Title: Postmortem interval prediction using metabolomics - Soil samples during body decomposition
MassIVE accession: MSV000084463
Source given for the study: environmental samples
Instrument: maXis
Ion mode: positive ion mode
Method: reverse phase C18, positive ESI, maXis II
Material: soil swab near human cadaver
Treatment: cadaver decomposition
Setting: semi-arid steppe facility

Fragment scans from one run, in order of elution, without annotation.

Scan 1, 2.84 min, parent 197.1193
strong (>30%): 137.1024 178.0651 179.0291 179.1083 179.1458 192.9624
medium (5-30%): 163.0366 180.1058

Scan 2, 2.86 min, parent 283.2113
strong (>30%): 283.2130
medium (5-30%): 112.0872 123.0426 181.0489 265.1428
weak (<5%): 95.0822 98.9757 101.0561 111.0816 115.0776 155.0663 181.9948 209.1929 219.0027 223.0959 237.0286 259.0330 264.1170 265.2335 265.2525 279.0323 281.1775

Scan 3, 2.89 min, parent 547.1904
strong (>30%): 337.1017
medium (5-30%): 233.0856 337.0409 338.1095
weak (<5%): 167.0731 180.0633 188.0908 189.1071 233.0334 236.9969 252.1530 253.0959 267.1604 307.1170 337.0027 337.9851 338.0406 339.1112 339.1381 384.1631 545.1868 547.1912

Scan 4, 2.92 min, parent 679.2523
strong (>30%): 337.1026 365.1374
medium (5-30%): 338.1080 366.1367 367.1698
weak (<5%): 181.0438 326.0932 337.1625 343.1027 366.0758 395.2006 437.2270 518.1108

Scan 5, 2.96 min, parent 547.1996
strong (>30%): 337.1073
medium (5-30%): 181.0487 193.0800 227.1261 233.0731 267.1497 305.1120 305.1426 338.1107 362.1488 545.2003
weak (<5%): 129.0311 177.0633 179.0785 189.0505 199.0385 209.0857 245.1337 249.0807 250.0815 301.1068 321.1676

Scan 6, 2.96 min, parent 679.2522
strong (>30%): 337.1079 365.1360
medium (5-30%): 338.1127 366.1100 366.1409
weak (<5%): 149.0631 189.0779 191.0640 267.1618 309.0694 335.1387 335.1913 339.0455 351.1729 357.1125 364.9915 367.1724 419.0895

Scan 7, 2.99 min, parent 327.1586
strong (>30%): 137.0587 163.0709 280.0741 307.1236 325.1774 327.1537
medium (5-30%): 97.0591 161.0877 168.1175 181.0470 187.0878 189.1061 224.2592 255.0588 283.0984 287.1122 293.1708 295.1216 305.1044 309.1201 311.1929 325.2809

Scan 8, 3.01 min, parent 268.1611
strong (>30%): 249.1083 249.1441 268.1577
medium (5-30%): 83.0833 99.1192 112.9696 123.0470 127.0800 139.1066 141.0935 157.1067 160.9876 163.0733 179.1175 181.0580 205.1180 214.8786 233.1124 245.0511 250.1152 251.1267 265.1667

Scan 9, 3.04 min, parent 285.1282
strong (>30%): 100.0510 147.0810 151.0374 193.1198 209.1185 215.0139 225.1180 228.9618 249.1417 251.1243 255.0637 266.2487 283.1241 283.1593
medium (5-30%): 125.0963 166.0859 167.1056 168.0461 187.1340 195.1029 201.1183 265.2673

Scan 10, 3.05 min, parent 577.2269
strong (>30%): 261.1141 337.1041 365.1021 365.1341 366.1471 577.2252
medium (5-30%): 183.0698 243.1371 263.1264 265.0960 265.1400 267.1633 289.1280 291.1092 292.1187 307.1562 308.1496 338.1013 383.1150 401.1532 575.1328 575.1987

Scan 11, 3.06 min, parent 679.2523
strong (>30%): 337.1061 365.1362
medium (5-30%): 338.1140 366.1326 367.2112
weak (<5%): 167.0742 307.1453 321.1224 339.1068 343.1189 365.0170 367.1211 367.1470 383.1729

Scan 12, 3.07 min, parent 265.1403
strong (>30%): 265.1408
medium (5-30%): 205.0865
weak (<5%): 108.0224 110.1033 149.0939 155.0487 163.0730 173.0464 173.0603 190.0598 203.0682 217.0926 218.0867 228.1310 234.1302 235.0375 236.1236 247.0928 249.0862 249.1165 249.1383 263.1282

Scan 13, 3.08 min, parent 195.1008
strong (>30%): 150.0948 168.1026 195.0991
medium (5-30%): 112.0642 122.1097 134.1048 136.0591 148.9711 160.9882 168.0655

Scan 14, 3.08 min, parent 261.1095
strong (>30%): 261.1104
medium (5-30%): 189.1161 207.1417 225.1487 245.1382
weak (<5%): 97.0655 130.1330 132.0922 141.0550 146.9652 157.0880 183.1412 203.0547 213.1748 225.1828 227.1352 244.0629

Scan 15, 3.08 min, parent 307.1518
strong (>30%): 305.1368
medium (5-30%): 107.0879 109.0319 163.1112 179.1049 181.0797 227.0624 231.0604 243.1806 245.0652 246.1671 247.1271 263.0742 267.0659 269.1363 281.0747 286.0647 288.0745 289.1331 290.1340 291.1709 291.2069

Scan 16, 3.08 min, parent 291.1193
strong (>30%): 291.1176
medium (5-30%): 105.0171 105.0395 137.0936 148.1099 159.1090 228.1515 239.1723 253.2615 263.0766 272.1991 275.1411 275.1848

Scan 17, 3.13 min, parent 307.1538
strong (>30%): 307.1516
medium (5-30%): 305.1345
weak (<5%): 139.0793 169.0946 183.0891 187.0585 190.9144 215.1747 223.1502 239.0437 250.9082 251.1607 261.0552 263.0749 263.1830 268.0817 271.0800 276.1486 284.0347 286.0285 289.1015 289.1472

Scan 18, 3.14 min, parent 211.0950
strong (>30%): 149.0604 211.0935
medium (5-30%): 84.9587 97.1017 103.0534 105.0303 106.0368 123.0760 132.0004 139.1148 149.0288 150.0612 161.9975 162.9747 178.0600 179.0054 183.1002 192.0757 193.0873 196.9889
weak (<5%): 154.1453 192.1554

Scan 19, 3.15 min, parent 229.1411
strong (>30%): 229.1410
medium (5-30%): 109.1056 211.1026 212.0962
weak (<5%): 99.0278 99.0438 110.1076 115.0760 149.0642 153.1259 165.0776 167.1095 183.1055 183.1278 191.1740 193.0979 211.1336 215.0163

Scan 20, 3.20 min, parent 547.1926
strong (>30%): 337.1037
medium (5-30%): 181.0500 233.0798 338.1118
weak (<5%): 114.0939 137.1085 175.0627 182.0388 195.1112 217.0896 241.0724 289.1809 317.1405 321.8974 338.0511 345.1782 358.1221 362.0433 363.1220 365.1367 368.0980

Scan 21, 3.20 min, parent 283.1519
strong (>30%): 283.1554
medium (5-30%): 85.1047 95.0878 97.1041 110.0910 115.0808 125.0631 127.0394 155.1828 157.1268 164.1499 165.1774 167.1379 177.1360 184.1140 185.1551 247.2493 249.1945 263.1720 265.2536 279.1068 281.1288

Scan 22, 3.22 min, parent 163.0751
strong (>30%): 105.0364 163.0718
medium (5-30%): 105.0161 113.9606 147.0460
weak (<5%): 115.9344

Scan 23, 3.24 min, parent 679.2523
strong (>30%): 337.1045 365.1348
medium (5-30%): 337.0348 338.1052 366.0984 366.1379
weak (<5%): 131.0895 180.9972 253.0653 283.2722 306.0260 307.1064 313.0277 321.1536 335.1873 351.1670 353.2427 363.1614 365.0455 365.2598 367.2132 368.2133

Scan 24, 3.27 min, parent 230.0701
strong (>30%): 105.0352 215.0193 230.0691
medium (5-30%): 95.0476 118.9732 145.0161 149.0572 150.0643 160.9971 162.9972 163.0325 179.0009 179.1084 181.0345 197.0053 207.0367 207.0602 211.0980 211.1300 212.1010 225.0583 228.0469

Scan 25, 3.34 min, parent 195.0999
strong (>30%): 195.0979
medium (5-30%): 172.9644 177.1293 179.0700 179.1391
weak (<5%): 135.8329 164.0798

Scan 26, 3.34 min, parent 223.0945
strong (>30%): 223.0942
medium (5-30%): 95.0889 109.1023 162.0934 181.1170 206.1202

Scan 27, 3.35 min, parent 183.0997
strong (>30%): 161.1003 183.1015
medium (5-30%): 109.1051 111.0428 112.1082 112.9572 113.9617 123.0459 125.0993 141.9564 156.0475 159.9726 162.0954 165.0981 165.1141 167.0894 169.0493 177.9758

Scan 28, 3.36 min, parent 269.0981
strong (>30%): 269.1017
medium (5-30%): 105.0400 111.0401 117.9829 125.0563 166.1060 185.1209 189.0878 191.1038 199.0353 205.1978 216.0252 217.1212 223.0708 226.1282 229.2065 233.1115 247.0862 250.1147 263.0316 267.1179 267.1647

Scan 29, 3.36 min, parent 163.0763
strong (>30%): 97.9963 103.0508 105.0316 109.1021 127.0387

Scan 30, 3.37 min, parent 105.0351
strong (>30%): 105.0338
medium (5-30%): 105.0052

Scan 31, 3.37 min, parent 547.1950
strong (>30%): 337.1052
medium (5-30%): 233.0757 338.1082
weak (<5%): 335.1840 339.0871 339.1162

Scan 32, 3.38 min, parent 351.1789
strong (>30%): 349.1637 351.1790
medium (5-30%): 95.0858 109.0605 125.0833 150.0681 162.0995 169.0223 226.0609 233.0709 233.1251 235.0809 237.0712 239.0662 263.1614 270.1437 278.1512 293.1373 317.2043 333.1815 333.2096 349.2122

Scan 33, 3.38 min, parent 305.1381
strong (>30%): 305.1347
medium (5-30%): 133.0709 159.0723 197.0446 205.0533 235.1936 256.1893 285.1318 288.1685
weak (<5%): 136.9733 142.0854 173.1202 182.0188 191.0950 241.1487 243.0287 245.1121 283.0221 289.1064 289.1835 301.9100 303.0264

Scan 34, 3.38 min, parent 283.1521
strong (>30%): 87.0706 111.0833 111.1257 139.0873 153.1324 202.9989 205.1200 223.1348 247.1336 250.1181 265.1527 265.2112 281.1529 281.1712 283.1506
medium (5-30%): 107.0859 125.0565 143.1456 157.0005 166.1594 177.1619 237.0671

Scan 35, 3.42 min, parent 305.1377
strong (>30%): 305.1362
medium (5-30%): 107.0857 115.0817 120.0808 166.0262 245.1446 248.0789 254.0260 283.0241 283.0477 287.2362 290.1397 293.0659 303.1093 303.2151
weak (<5%): 143.0756 201.1550 229.1629 231.0934 264.0579 264.1766 288.1775

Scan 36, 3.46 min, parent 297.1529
strong (>30%): 91.0570 112.0797 182.0838 243.1552 257.2427 279.1336 280.1575 295.1265 295.1564
medium (5-30%): 91.0436 95.0497 107.0505 127.0806 162.0672 181.0844 250.1561 251.2232 275.2599 279.2234 281.1472 295.0968 295.2406

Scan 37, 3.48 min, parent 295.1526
strong (>30%): 295.1553
medium (5-30%): 95.0869 107.0859 125.0668 151.1015 174.1274 196.9646 206.9697 209.1165 215.0136 219.2075 223.1247 241.1614 249.0641 249.1568 267.1384 273.0760 279.0999 279.1377 279.1784 293.1338 293.1651

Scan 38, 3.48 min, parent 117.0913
strong (>30%): 89.0514 117.0930

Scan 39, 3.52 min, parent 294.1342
strong (>30%): 95.0838 133.0979 141.0543 149.0617 150.0562 211.0940 219.1093 275.1948 277.2178
medium (5-30%): 105.0335 122.0947 124.0944 131.0883 165.0934 167.1157 175.1461 191.1342 193.1264 209.1124 212.1005 237.1081 245.2290

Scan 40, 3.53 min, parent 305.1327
strong (>30%): 305.1310
medium (5-30%): 167.1470 181.0710 196.9443 197.1198 212.9771 215.0042 225.1019 225.1539 227.0979 233.1304 249.1606 259.1298 260.1261 262.1919 267.9970 268.1925 269.0612 269.2137 285.1024 288.0976 303.1306

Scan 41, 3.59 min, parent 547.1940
strong (>30%): 337.1042
medium (5-30%): 233.0768 338.0700 338.1108 339.1183
weak (<5%): 231.0924 307.0934 307.1560 348.1256 349.2023 365.1245 397.1241

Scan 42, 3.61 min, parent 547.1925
strong (>30%): 337.1022 338.1048
medium (5-30%): 233.0797 337.0326 339.1044
weak (<5%): 149.0616 157.0692 157.1014 192.1119 200.0405 200.0778 216.0812 233.0346 233.1139 263.1145 272.0916 303.1242 335.1840 340.1069 365.1360 545.1692 545.2888

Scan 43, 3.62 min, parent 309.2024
strong (>30%): 99.0359 123.0411 127.0829 139.0798 147.0843 169.0867 189.1230 191.1374 203.1466 223.0639 225.1252 227.1446 231.0944 235.1767 257.0892 267.1211 273.1851 275.1907 293.2191 301.1243 307.0999 307.1501

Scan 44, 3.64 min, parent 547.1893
strong (>30%): 337.1048 338.1015
medium (5-30%): 233.0801 337.0305
weak (<5%): 92.0595 195.0657 233.0289 234.0854 287.1229 289.1390 317.1399 335.1620 336.1953 336.9702 339.0791 339.1317 369.1548 377.1650 491.2024 519.1917 529.2397 545.2114

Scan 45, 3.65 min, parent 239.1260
strong (>30%): 134.0722 151.0813 163.0720 169.0891 219.1922
medium (5-30%): 105.0402 117.0946 164.0777 165.0881 191.0427 200.1234 203.1216 205.0791 206.0320 209.1114 221.1251 221.2143

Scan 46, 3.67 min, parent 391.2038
strong (>30%): 389.2037 389.2598 391.2070
medium (5-30%): 95.0353 155.0946 185.0882 189.1159 193.0578 197.0866 199.0470 203.0827 213.0704 241.0110 243.1210 245.1306 267.1415 279.2170 288.1924 303.1638 316.1428 369.1496 373.2067

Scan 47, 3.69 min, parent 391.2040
strong (>30%): 151.0839 167.0713 203.0948 227.1254 228.1312 245.1314 373.1740 374.1927 389.1635 389.2135 389.2446 391.2010
medium (5-30%): 135.0729 165.0629 171.0926 173.0789 195.0772 215.1318 249.0708 359.0737 374.1093 377.0870

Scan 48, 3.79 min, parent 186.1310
strong (>30%): 140.1178 163.1156 164.1127 169.1143 181.1277 186.1308
medium (5-30%): 85.0327 139.1124 164.0889 167.1108 169.0709 177.2297 182.1049 182.1348

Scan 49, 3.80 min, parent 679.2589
strong (>30%): 337.1054 365.1360
medium (5-30%): 338.1104 366.1385
weak (<5%): 335.1900 339.1138 351.2179 363.1996 365.1943 366.1019 367.1525

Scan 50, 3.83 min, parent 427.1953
strong (>30%): 97.1058 157.0988 207.1221 215.0926 225.1224 235.1713 240.0892 241.0941 258.0748 267.1143 283.0917 300.2057 355.0994 364.0949 373.2513 385.1638 387.3666 395.2567 411.1820 411.2041 425.1835 425.2237

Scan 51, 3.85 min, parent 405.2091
strong (>30%): 213.1141 217.1057 227.1273 231.1167 245.1265 387.2042
medium (5-30%): 111.0717 125.0944 126.0449 163.0509 163.0858 175.0999 189.1111 199.0903 228.1188 231.0655 245.1501 267.1448 369.1793 388.1614 388.2057 403.1982

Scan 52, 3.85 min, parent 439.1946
strong (>30%): 437.1850 439.1968
medium (5-30%): 99.0499 107.0914 143.1154 161.0920 195.0432 198.1333 205.0949 207.1416 213.1515 225.1148 233.0742 233.1555 245.1440 261.1437 265.1390 273.1732 429.0898 437.2194 437.2588 437.2926

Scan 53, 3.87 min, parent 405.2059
strong (>30%): 163.0728 213.1126 227.1243 231.1278 245.1408 387.1999
medium (5-30%): 140.0845 158.0938 199.1099 217.0919 225.1478 231.0914 235.0992 243.1394 247.1449 251.0989 337.1066 351.1905 369.1967 385.2295 388.1892 403.2492

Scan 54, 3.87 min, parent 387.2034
strong (>30%): 97.0644 125.0588 153.0899 179.0751 193.1208 199.1002 201.1688 212.9888 213.0734 227.1297 228.1425 253.0811 313.1293 317.9336 323.0863 338.2163 344.0806 349.2030 355.1463 369.2110 385.1752 385.2081

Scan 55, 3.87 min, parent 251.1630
strong (>30%): 251.1645
medium (5-30%): 99.0363 205.1538 209.0400 233.2020 245.9747
weak (<5%): 172.8473

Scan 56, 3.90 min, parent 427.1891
strong (>30%): 425.2141 427.1893
medium (5-30%): 121.1038 143.1070 181.0890 211.1335 226.0915 229.1457 239.1296 245.0483 245.1341 246.1291 253.1464 259.1787 263.0794 267.1633 303.1960 349.1682 358.1733 373.2400 387.1424 403.2215

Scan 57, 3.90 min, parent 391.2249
strong (>30%): 189.1143 203.1273 217.1164 217.1423 231.1233 245.1432 373.2175 374.2137 389.1967
medium (5-30%): 99.0398 100.0492 111.0716 123.0796 187.0682 232.1297 249.1432 285.1311 327.0916 351.1235 355.2112 356.2194 383.1664

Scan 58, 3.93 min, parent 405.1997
strong (>30%): 95.0910 97.0939 163.0371 163.0742 164.0736 189.0897 191.0677 199.0965 217.1464 227.1113 231.1207 243.1080 249.1077 259.0867 261.1111 272.1774 327.1211 373.2280 385.2255 387.2107 389.2082 403.1665

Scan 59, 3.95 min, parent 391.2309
strong (>30%): 231.1167 245.1401 373.2209
medium (5-30%): 113.0498 149.0191 151.0331 157.0845 159.1070 175.1006 176.0902 214.1179 217.1470 231.1387 232.1000 263.1499 265.1451 279.1572 325.2030 336.1886 374.2102 389.1715 389.2096

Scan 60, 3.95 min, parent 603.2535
strong (>30%): 365.1300
medium (5-30%): 129.0498 133.0645 161.1040 167.0753 259.0739 261.1073 265.1047 281.6874 283.0833 337.1061 363.1901 365.0529 366.0385 366.1115 366.1370 367.1549 385.1707 425.2476 487.1628 487.1960 600.3109

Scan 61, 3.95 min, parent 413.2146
strong (>30%): 411.1801 413.2166
medium (5-30%): 109.0117 125.1023 133.1032 173.1311 179.1525 190.1213 197.0908 201.0498 205.1282 208.1242 245.0757 286.0717 291.1269 297.1573 297.1831 313.1877 329.2248 343.1907 361.1607 411.2423

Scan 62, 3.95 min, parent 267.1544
strong (>30%): 267.1510
medium (5-30%): 125.0926 131.0759 158.0954 164.0197 173.1019 173.1272 177.1250 192.1467 209.0980 209.1255 231.2035 232.0619 233.1349 234.0771 242.1031 249.1064 249.1473 249.1717 251.1615 251.2046 265.1139

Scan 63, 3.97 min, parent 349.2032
strong (>30%): 349.2028
medium (5-30%): 105.0177 109.0687 110.1012 133.1017 157.1005 175.0746 176.0757 179.1148 231.0698 233.1550 245.1202 277.1943 290.1434 291.1673 293.2062 314.1906 319.0542 331.1696 333.2055 347.1597 347.1867
